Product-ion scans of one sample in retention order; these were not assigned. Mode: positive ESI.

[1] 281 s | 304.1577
strong (>30%): 105.032 179.000 197.010 215.020 247.080 269.102 287.112
medium (5-30%): 107.083 160.989 165.122 189.041 191.055 209.067 213.078 229.071 231.087 251.089 253.107 270.108 271.114 288.114 295.077

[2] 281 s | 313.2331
strong (>30%): 105.032 149.057
medium (5-30%): 79.053 81.069 91.053 93.068 95.083 105.068 107.083 109.100 119.084 121.099 133.100 135.115 147.115 149.131 150.061 151.110 165.125 173.116
weak (<5%): 139.109 277.211

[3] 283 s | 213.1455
strong (>30%): 91.054 105.033 149.057
medium (5-30%): 77.037 79.052 81.068 83.085 93.069 95.048 95.085 105.068 106.036 107.084 117.068 121.099 131.083 133.098 135.115 149.130 150.061
weak (<5%): 97.064 123.115

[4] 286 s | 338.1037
strong (>30%): 93.069 105.035 107.082 109.100 119.085 125.093 133.099 135.081 151.075 153.090 165.092 167.068 193.122 215.018 229.070 247.081 285.095 290.208 336.213 338.107
medium (5-30%): 91.052 245.067

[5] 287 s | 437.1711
strong (>30%): 435.156
medium (5-30%): 175.109 235.129 377.151 435.229 435.265 437.168
weak (<5%): 95.047 117.068 121.063 125.095 131.083 133.098 193.123 227.125 236.130 243.081 317.133 378.153 417.253 418.261 434.253

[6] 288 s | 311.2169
strong (>30%): 105.032 149.058 309.201
medium (5-30%): 81.068 93.069 95.084 97.063 99.042 107.084 109.099 119.084 121.099 123.079 125.095 133.100 137.094 143.069 145.099 147.116 163.109 165.089 215.021

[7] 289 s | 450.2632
strong (>30%): 125.094 189.109 227.125 245.135
medium (5-30%): 97.100 107.084 153.088 171.099 190.115 228.128 246.138 397.216 415.227
weak (<5%): 83.084 135.079 143.105 211.090 245.064 263.081 398.218 416.225 447.228

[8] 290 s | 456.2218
strong (>30%): 211.090 245.134 267.116 456.223
medium (5-30%): 97.099 107.084 125.095 153.086 171.099 189.111 212.099 268.119 383.158 453.242 453.272
weak (<5%): 95.084 143.105 149.056 227.124 246.136 285.116 454.231

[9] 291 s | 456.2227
strong (>30%): 211.090 456.221
medium (5-30%): 93.069 125.094 137.060 153.089 245.136 267.118 383.159 453.234 453.274 454.256
weak (<5%): 111.079 131.082 133.102 147.078 149.094 167.104 189.111 190.112 229.081 275.078

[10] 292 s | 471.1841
strong (>30%): 245.067 261.106 263.077 301.092 319.103 471.184
medium (5-30%): 125.094 158.152 189.115 227.056 227.125 233.074 245.134 246.069 264.081 281.088 283.080 302.098 468.222 469.234
weak (<5%): 259.080 468.259

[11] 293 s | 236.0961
strong (>30%): 105.032 171.030 189.040 201.041 227.056
medium (5-30%): 81.068 83.084 131.000 149.009 153.019 157.014 163.070 183.029 191.037 193.035 197.047 199.059 207.050 209.045 215.059 217.069 228.058

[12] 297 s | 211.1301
strong (>30%): 105.032 149.058
medium (5-30%): 77.038 81.069 95.048 105.068 106.031 107.083 119.084 150.060
weak (<5%): 79.052 83.050 91.053 93.067 95.082 107.048 109.062 133.094 147.110

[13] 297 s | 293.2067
strong (>30%): 151.110 293.207
medium (5-30%): 91.053 93.068 95.048 95.083 97.063 105.068 107.047 109.063 119.084 121.062 121.099 123.077 133.099 135.078 145.097 147.078 147.114 149.095 152.113 163.109

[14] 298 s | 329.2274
strong (>30%): 105.032 139.110 149.057 157.120 293.208
medium (5-30%): 81.068 93.068 95.084 97.099 107.083 109.099 119.083 121.099 123.079 125.094 131.083 133.099 151.110 155.104 173.114 193.120 211.129

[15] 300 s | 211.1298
strong (>30%): 105.032 149.058
medium (5-30%): 77.037 79.052 81.031 81.068 83.046 91.053 95.047 95.084 105.067 106.037 129.068
weak (<5%): 93.068 116.059 119.083 131.082 133.101 147.115 150.059 151.111 175.107

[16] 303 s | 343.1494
strong (>30%): 105.032 163.072
medium (5-30%): 93.071 95.045 95.082 105.068 106.034 109.098 121.099 123.079 125.094 133.099 149.057 153.089 163.109 164.075 170.187 200.161 247.080 293.207
weak (<5%): 109.062 197.010

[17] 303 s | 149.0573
strong (>30%): 95.047 105.033
medium (5-30%): 77.038 106.037 149.058
weak (<5%): 78.042

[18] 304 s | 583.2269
strong (>30%): 201.123 463.189 523.205 581.351 583.227
medium (5-30%): 117.068 143.083 157.098 159.114 202.126 227.125 261.144 267.154 283.130 337.096 343.148 349.195 387.197 403.167 464.188 524.213 580.341

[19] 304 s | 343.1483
strong (>30%): 105.032 163.073
medium (5-30%): 79.053 93.067 95.084 106.033 107.083 109.099 123.079 125.095 135.078 139.073 147.114 149.057 149.094 164.077 170.188 200.163 247.084 291.193
weak (<5%): 95.046 197.010

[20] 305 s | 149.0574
strong (>30%): 77.037 95.048 105.034
medium (5-30%): 78.041 106.039 149.057

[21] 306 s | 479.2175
strong (>30%): 479.219
medium (5-30%): 123.075 149.095 193.121 247.085 267.154 477.275
weak (<5%): 119.083 121.099 125.092 135.075 137.059 151.108 153.089 175.108 207.132 233.146 237.108 261.102 266.138 293.205 476.289

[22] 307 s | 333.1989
strong (>30%): 149.057
medium (5-30%): 105.031 121.026 150.060 165.052
weak (<5%): 106.035 107.082 109.061 111.078 121.098 122.030 123.075 125.094 137.055 166.058 197.011 203.058 245.069 331.189 333.196

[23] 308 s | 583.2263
strong (>30%): 201.124 267.154 463.185 523.207 580.347 581.351 583.227
medium (5-30%): 125.095 143.083 159.114 183.114 202.127 227.126 337.097 343.143 347.146 369.189 387.198 403.168 464.191 524.215 581.264

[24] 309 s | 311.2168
strong (>30%): 149.057 309.125
medium (5-30%): 81.069 95.084 105.032 107.084 109.099 123.078 125.095 133.098 141.125 147.112 159.113 165.088 193.119 237.097 309.198
weak (<5%): 119.083 131.082 137.094 161.092 163.108

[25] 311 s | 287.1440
strong (>30%): 113.058
medium (5-30%): 69.033 91.052 93.068 95.084 105.066 107.085 121.100 133.096 137.096 147.114 215.016 228.227 247.079

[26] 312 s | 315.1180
strong (>30%): 105.032 149.057
medium (5-30%): 150.061
weak (<5%): 81.069 95.084 106.035 141.125 155.105 173.114

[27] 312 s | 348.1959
strong (>30%): 113.058
medium (5-30%): 105.031 107.085 109.099 121.028 149.058 155.103 165.051 173.113
weak (<5%): 83.084 95.083 105.068 121.099 133.096 135.114 147.115 166.054 177.123 215.016 223.128 247.082 346.268

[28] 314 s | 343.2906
strong (>30%): 105.032 163.072 240.229
medium (5-30%): 95.084 183.172 241.232
weak (<5%): 81.069 93.069 106.035 107.082 109.061 109.098 119.081 123.077 133.100 135.117 149.055 149.093 161.093 164.075 184.176 263.078

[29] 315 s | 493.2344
strong (>30%): 249.105 493.232
medium (5-30%): 163.110 227.124 250.106 305.132 491.254 491.285
weak (<5%): 93.068 125.093 139.074 143.105 147.114 149.094 153.089 159.113 189.110 211.091 267.120 303.152 306.137 490.282

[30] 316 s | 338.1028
strong (>30%): 79.054 105.031 335.175 336.183 338.102
medium (5-30%): 83.084 91.051 93.069 107.084 121.097 123.080 135.078 149.060 149.094 167.098 168.132 177.126 197.006 215.019 245.071 261.097 301.091

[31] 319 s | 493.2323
strong (>30%): 493.233
medium (5-30%): 105.068
weak (<5%): 106.072 119.047 121.063 121.102 123.077 125.095 133.096 149.095 159.112 163.108 165.088 167.066 168.136 193.115 227.127 249.109 250.114 305.133 490.266 491.285

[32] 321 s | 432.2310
strong (>30%): 105.068 121.063
medium (5-30%): 93.068 97.099 99.042 106.071 107.083 109.097 123.113 125.094 129.051 133.097 147.061 171.100 187.129 189.111 227.124 243.155 245.134 335.180 413.246 429.219

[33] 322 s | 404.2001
strong (>30%): 105.068 121.062
medium (5-30%): 93.069 106.072 129.052 147.064
weak (<5%): 69.033 83.047 85.028 91.053 98.975 109.099 111.041 119.046 119.083 122.066 153.030 163.074 166.037 185.009 203.019 267.119

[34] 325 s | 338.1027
strong (>30%): 95.084 105.067 123.078 125.094 151.110 336.218 338.101
medium (5-30%): 81.068 93.068 99.042 107.083 125.058 147.114 149.058 163.112 165.089 168.137 179.099 219.051 263.070 293.204 336.178

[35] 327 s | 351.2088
strong (>30%): 349.192 351.207
medium (5-30%): 91.054 93.069 97.063 105.033 105.068 107.082 109.099 119.081 123.077 133.097 147.116 159.114 161.128 195.101 219.047 277.215
weak (<5%): 123.117 149.055 161.096 245.066

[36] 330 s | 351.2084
strong (>30%): 351.208
medium (5-30%): 93.068 95.084 97.098 105.032 107.086 119.082 133.099 134.097 145.096 147.115 161.132 163.106 229.071 349.195
weak (<5%): 105.065 121.098 137.094 149.128 151.109 223.088 259.206

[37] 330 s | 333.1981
strong (>30%): 149.057
medium (5-30%): 95.084 105.032 150.060
weak (<5%): 79.054 81.067 93.068 97.100 106.035 107.085 109.098 121.099 123.115 131.083 135.079 135.113 149.127 155.105 159.098 247.083 331.176 333.199

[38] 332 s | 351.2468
strong (>30%): 81.069 91.053 93.068 95.083 105.032 105.068 107.084 109.063 109.099 119.083 123.113 131.083 133.100 147.114 149.129 161.129 163.109 259.197 277.208 291.191 349.191 349.230

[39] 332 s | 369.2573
strong (>30%): 107.084 109.100 229.139 277.214
medium (5-30%): 67.053 81.067 93.068 95.083 105.069 121.098 123.114 125.093 135.019 135.113 145.100 149.130 151.109 155.104 173.117 247.083 269.169 353.194

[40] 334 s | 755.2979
strong (>30%): 695.274 755.296
medium (5-30%): 195.114 253.155 313.172 367.205 385.185 409.156 409.248 455.196 575.237 635.254 636.262 696.284
weak (<5%): 254.157 410.163 411.260 441.177 515.216 576.243 697.289 753.391

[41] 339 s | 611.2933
strong (>30%): 611.293
medium (5-30%): 211.090 423.191 437.205
weak (<5%): 125.094 189.107 193.117 197.076 213.106 227.124 228.128 229.126 267.150 337.104 365.137 369.180 401.211 415.227 424.196 438.210 608.343 609.316

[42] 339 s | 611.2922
strong (>30%): 611.293
medium (5-30%): 211.091 423.191 437.207
weak (<5%): 125.094 189.110 197.075 213.108 227.123 263.075 267.153 337.102 365.129 401.214 424.195 425.193 438.207 441.192 608.335 609.242 609.302 609.340

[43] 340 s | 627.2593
strong (>30%): 227.125 439.156 457.169 624.025 627.258
medium (5-30%): 125.097 189.108 213.107 245.063 249.062 263.076 337.100 401.142 440.162 453.173 454.176 458.179 471.180 541.994 624.294 625.026 625.308

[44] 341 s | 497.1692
strong (>30%): 233.074 381.088 497.170
medium (5-30%): 382.092
weak (<5%): 83.085 105.069 107.083 109.099 123.079 125.091 139.072 145.100 149.058 151.109 157.083 234.078 261.105 291.192 305.090 375.136 495.289 495.324

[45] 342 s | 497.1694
strong (>30%): 233.074 497.169
medium (5-30%): 129.049 234.077 277.062 381.088 382.089
weak (<5%): 107.084 123.114 125.094 133.085 135.078 135.114 157.096 165.089 227.126 253.139 261.105 277.214 278.064 375.142 495.285

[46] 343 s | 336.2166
strong (>30%): 123.077 149.057 151.062 229.073 336.215
medium (5-30%): 93.068 97.098 105.034 106.035 109.064 131.087 150.058 180.137 195.095 197.009 203.059 209.074 215.022 245.137 265.134 319.195

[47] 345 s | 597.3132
strong (>30%): 597.313
medium (5-30%): 211.091 227.124 409.211 437.207 595.334
weak (<5%): 97.100 125.094 171.098 183.097 189.109 283.145 337.103 351.180 369.190 387.224 407.232 410.217 413.212 415.231 438.214 594.320

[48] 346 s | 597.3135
strong (>30%): 595.334 597.315
medium (5-30%): 125.092 189.109 227.123 409.213 437.204 594.320
weak (<5%): 153.090 171.098 211.090 245.132 337.100 351.185 369.187 371.207 372.204 373.140 387.223 407.232 410.219 595.215

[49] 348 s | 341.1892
strong (>30%): 105.031 163.072
medium (5-30%): 91.053 93.069 95.084 105.068 107.083 109.099 121.100 125.094 133.100 161.095 163.110 164.076 173.115 179.068 195.098 207.099 221.114 259.166 277.173 287.160

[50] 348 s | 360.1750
strong (>30%): 105.031 163.072
medium (5-30%): 95.084 106.035 107.084 119.083 121.025 121.097 125.090 133.097 164.078 179.067 217.155
weak (<5%): 91.050 97.060 109.099 113.095 147.114 165.089 189.107 249.104 277.210

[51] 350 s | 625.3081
strong (>30%): 622.017 625.307
medium (5-30%): 437.207 539.996 623.020
weak (<5%): 211.091 227.124 289.937 331.947 393.963 413.968 415.227 415.964 438.209 455.977 475.985 477.980 540.997 558.006

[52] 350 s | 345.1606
strong (>30%): 105.031 163.073
medium (5-30%): 81.069 91.053 93.067 95.046 95.083 97.099 105.068 106.035 107.082 109.099 119.084 125.094 131.082 137.094 145.096 155.105 163.110 164.077 189.108 345.162

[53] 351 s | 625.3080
strong (>30%): 622.017 625.308
medium (5-30%): 437.206 539.995 623.020
weak (<5%): 211.090 227.123 331.949 393.963 413.969 415.964 438.211 455.978 475.985 477.979 540.999 558.005

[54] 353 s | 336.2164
strong (>30%): 247.080 294.239 336.216
medium (5-30%): 79.053 81.069 95.047 105.033 107.082 119.084 137.095 149.057 177.124 195.095 197.010 215.018 229.070 231.086 259.164 276.226 277.210 295.243 334.203

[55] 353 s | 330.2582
strong (>30%): 149.057
medium (5-30%): 81.068 93.068 95.047 95.083 105.031 105.068 107.084 109.098 133.099 135.116 147.113 229.072 231.086 247.080
weak (<5%): 91.052 97.098 119.083 121.099 123.077 161.130 277.212

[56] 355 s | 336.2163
strong (>30%): 95.084 105.032 149.057 150.062 197.008 215.018 229.072 245.068 294.236 336.217
medium (5-30%): 89.022 119.082 137.096 139.071 145.097 147.114 217.070 243.083 247.080 295.245 333.195 334.200

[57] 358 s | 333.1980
strong (>30%): 149.057
medium (5-30%): 105.032 150.060 247.080 331.181 333.198
weak (<5%): 95.048 95.083 105.066 106.035 107.083 109.099 111.078 119.083 125.094 149.095 155.101 181.121 215.020 229.069 273.098 294.238

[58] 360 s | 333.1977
strong (>30%): 105.031 149.057
medium (5-30%): 150.060 197.009 215.019
weak (<5%): 106.035 160.989 178.998 267.048 285.059

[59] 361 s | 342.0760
strong (>30%): 105.031 149.057
medium (5-30%): 95.047 106.035 150.060 150.981 163.073 168.992 195.007 212.981 230.991 238.995 283.022
weak (<5%): 77.037 95.083 109.098 145.098 163.109 176.997 194.970 257.006 265.007

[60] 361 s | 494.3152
strong (>30%): 105.031 149.057 334.091 475.098
medium (5-30%): 150.060 184.070 197.009 215.019 267.049 285.060 335.094 371.074 389.084 476.101
weak (<5%): 106.035 178.999 273.073 336.089 345.059 372.077 390.087 477.102

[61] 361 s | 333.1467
strong (>30%): 149.057
medium (5-30%): 105.031 150.060 215.019
weak (<5%): 95.047 106.034 160.988 178.999 197.009

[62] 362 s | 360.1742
strong (>30%): 105.032 149.057
medium (5-30%): 97.098 125.094 127.109 150.060 201.146 217.139 343.242
weak (<5%): 79.049 83.085 95.085 106.034 107.085 109.063 109.099 133.100 135.113 143.102 145.119 163.072 175.146

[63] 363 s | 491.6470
strong (>30%): 105.031 149.057 334.091
medium (5-30%): 150.060 197.009 215.019 267.049 285.059 335.094 371.074 389.083 475.097 476.101
weak (<5%): 106.034 178.999 184.070 273.073 336.088 345.059 372.076 390.087 477.104

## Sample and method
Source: Homo sapiens
MS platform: maXis
Preparation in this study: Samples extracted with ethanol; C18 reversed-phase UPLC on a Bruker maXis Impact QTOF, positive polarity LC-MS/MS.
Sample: method: C18 RP-UPLC maXis Impact positive mode; material: oral cavity swab; clinical group: healthy late preterm infant
Tags: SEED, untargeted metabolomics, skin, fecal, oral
